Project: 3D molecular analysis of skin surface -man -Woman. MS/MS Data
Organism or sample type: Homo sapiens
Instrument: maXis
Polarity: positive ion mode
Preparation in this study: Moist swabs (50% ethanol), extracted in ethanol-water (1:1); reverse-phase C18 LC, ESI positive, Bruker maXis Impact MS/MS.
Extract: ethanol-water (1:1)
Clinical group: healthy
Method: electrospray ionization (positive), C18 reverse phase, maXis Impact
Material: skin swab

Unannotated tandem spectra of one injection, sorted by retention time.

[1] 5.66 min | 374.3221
374.3222 100 / 255.2330 53 / 88.0379 12 / 110.9527 12 / 193.0563 11 / 147.1164 11 / 372.3138 11 / 256.2388 10 / 284.1429 10 / 190.1501 10

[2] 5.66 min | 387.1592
305.1079 100 / 91.0566 41 / 323.1136 41 / 130.0369 39 / 327.1909 36 / 289.1261 36 / 145.1246 35 / 346.1382 34 / 364.1296 34 / 234.0802 32

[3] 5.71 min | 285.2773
285.2767 100 / 132.9306 42 / 203.0600 33 / 211.1388 32 / 115.0611 31 / 283.1580 29 / 266.1872 28 / 248.1425 26 / 232.0117 25 / 265.2577 23

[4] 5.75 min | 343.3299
343.3296 100 / 282.2768 74 / 326.3067 20 / 283.2863 14 / 327.3534 12 / 282.0640 11 / 216.1536 10 / 274.0533 10 / 232.2026 9 / 256.2301 9

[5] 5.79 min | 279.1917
279.1922 100 / 234.2418 39 / 203.0173 38 / 128.0499 37 / 156.9477 30 / 157.0204 28 / 259.1686 23 / 243.9252 22 / 277.1355 19 / 180.8459 4

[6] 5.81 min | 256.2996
219.2060 100 / 151.1531 94 / 254.1819 92 / 184.9529 90 / 256.2981 90 / 140.1196 80 / 240.9967 80 / 126.9846 78 / 237.2177 78 / 181.0412 76

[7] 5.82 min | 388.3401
388.3383 100 / 269.2467 54 / 154.0985 27 / 357.1081 27 / 278.1169 24 / 169.1274 23 / 167.9106 21 / 326.2018 21 / 269.2771 21 / 386.3597 21

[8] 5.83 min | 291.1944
160.1340 100 / 248.2426 51 / 147.1913 45 / 230.9970 44 / 198.9910 38 / 185.1884 36 / 140.1125 35 / 271.1254 34 / 102.0899 33 / 113.9642 32

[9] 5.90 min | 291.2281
273.2135 100 / 289.2056 75 / 160.1322 42 / 274.2180 42 / 289.1029 42 / 235.0864 40 / 215.0257 35 / 289.1773 35 / 280.1587 33 / 142.1269 32

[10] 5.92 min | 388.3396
388.3391 100 / 269.2480 81 / 349.1390 22 / 199.1680 21 / 363.1357 20 / 386.1370 20 / 269.0748 17 / 149.0224 16 / 134.9180 15 / 331.2535 15

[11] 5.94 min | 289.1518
289.1541 100 / 208.0100 38 / 142.1245 32 / 213.1562 32 / 287.1874 31 / 177.0259 29 / 191.1175 27 / 251.0886 26 / 159.0013 25 / 188.0895 24

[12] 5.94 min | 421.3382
421.3427 100 / 362.7377 14 / 338.2921 13 / 387.2798 13 / 337.1145 12 / 164.9199 12 / 296.2764 11 / 357.1573 10 / 375.2263 10 / 214.8301 10

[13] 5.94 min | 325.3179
325.3201 100 / 281.2828 19 / 137.0041 16 / 285.2753 16 / 303.1601 14 / 211.1792 14 / 145.0696 13 / 265.1426 12 / 282.3047 12 / 141.0979 12

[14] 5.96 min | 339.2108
339.2121 100 / 279.1470 51 / 132.8916 46 / 294.1599 44 / 162.8690 43 / 250.9562 43 / 297.2913 42 / 337.2278 38 / 289.8546 35 / 337.0895 35

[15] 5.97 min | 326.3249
285.2824 100 / 326.3278 95 / 324.3143 69 / 281.2996 63 / 247.1748 61 / 142.9431 57 / 311.3157 56 / 249.2535 55 / 206.9780 54 / 309.3244 54

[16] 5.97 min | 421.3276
419.3918 100 / 298.3147 98 / 330.2005 85 / 362.2377 85 / 419.7343 74 / 271.9849 72 / 339.1676 71 / 321.2965 67 / 360.9888 67 / 364.3277 66

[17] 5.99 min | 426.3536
426.3580 100 / 278.8810 46 / 295.1949 41 / 302.7999 39 / 337.8457 38 / 173.1053 37 / 407.2622 35 / 423.3421 34 / 239.0329 33 / 283.1680 31

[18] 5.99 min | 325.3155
325.3200 100 / 285.2753 29 / 267.2610 22 / 174.1621 17 / 248.2585 17 / 280.0721 15 / 304.0964 13 / 308.2612 13 / 309.2123 12 / 264.9547 12

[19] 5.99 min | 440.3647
371.1704 100 / 440.3704 80 / 365.2741 73 / 401.7188 69 / 427.6648 69 / 399.2455 65 / 192.1368 55 / 275.2042 54 / 358.1547 54 / 125.1191 53

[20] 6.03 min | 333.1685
253.2127 100 / 254.2144 38 / 231.1001 25 / 155.0735 23 / 295.0650 22 / 268.7943 19 / 331.2093 17 / 296.9962 17 / 117.0807 16 / 330.3198 15

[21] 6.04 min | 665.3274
355.1538 100 / 356.1587 46 / 209.1510 26 / 323.1756 24 / 354.2035 24 / 223.1732 24 / 319.9246 23 / 212.1434 22 / 369.1143 22 / 663.4426 22

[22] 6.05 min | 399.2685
399.2708 100 / 296.2918 31 / 297.2996 24 / 244.0932 18 / 366.2296 17 / 397.2639 14 / 355.1378 14 / 259.7875 13 / 357.1518 13 / 358.1434 13

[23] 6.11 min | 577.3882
577.3958 100 / 575.3164 59 / 213.7844 47 / 545.3298 47 / 310.2072 45 / 219.1248 43 / 147.0853 42 / 209.0620 41 / 531.2703 41 / 246.1466 41

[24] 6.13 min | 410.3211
410.3267 100 / 295.1917 16 / 382.4468 16 / 325.1573 13 / 130.0894 12 / 213.1593 12 / 371.1665 12 / 183.1147 11 / 376.2875 11 / 133.0798 11

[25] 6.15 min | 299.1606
299.1621 100 / 284.2643 22 / 214.9295 22 / 180.1857 21 / 111.9551 20 / 257.2493 20 / 276.0271 19 / 136.9483 19 / 256.0960 18 / 240.2407 17

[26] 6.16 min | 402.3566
402.3566 100 / 283.2617 42 / 284.2652 13 / 361.0042 6 / 149.9520 6 / 319.1599 6 / 334.2052 6 / 188.8410 6 / 282.8033 5 / 201.9697 5

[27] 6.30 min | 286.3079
286.3114 100 / 109.1034 54 / 182.8480 35 / 103.0736 32 / 227.9494 29 / 202.0488 29 / 189.0228 28 / 213.0081 26 / 246.0622 26 / 135.0475 25

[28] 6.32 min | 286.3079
286.3095 100 / 207.1384 23 / 226.0993 20 / 227.1989 20 / 144.0981 19 / 163.0824 18 / 98.0923 18 / 241.2133 17 / 156.9902 16 / 210.9220 16

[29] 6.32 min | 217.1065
217.1044 100 / 192.0100 15 / 185.1020 13 / 117.0808 11 / 77.0320 10

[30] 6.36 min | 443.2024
443.2045 100 / 339.2531 4 / 340.0953 3 / 358.1923 3 / 230.9397 3 / 310.3156 3 / 217.0497 2 / 410.3645 2 / 437.1954 2 / 202.0714 2
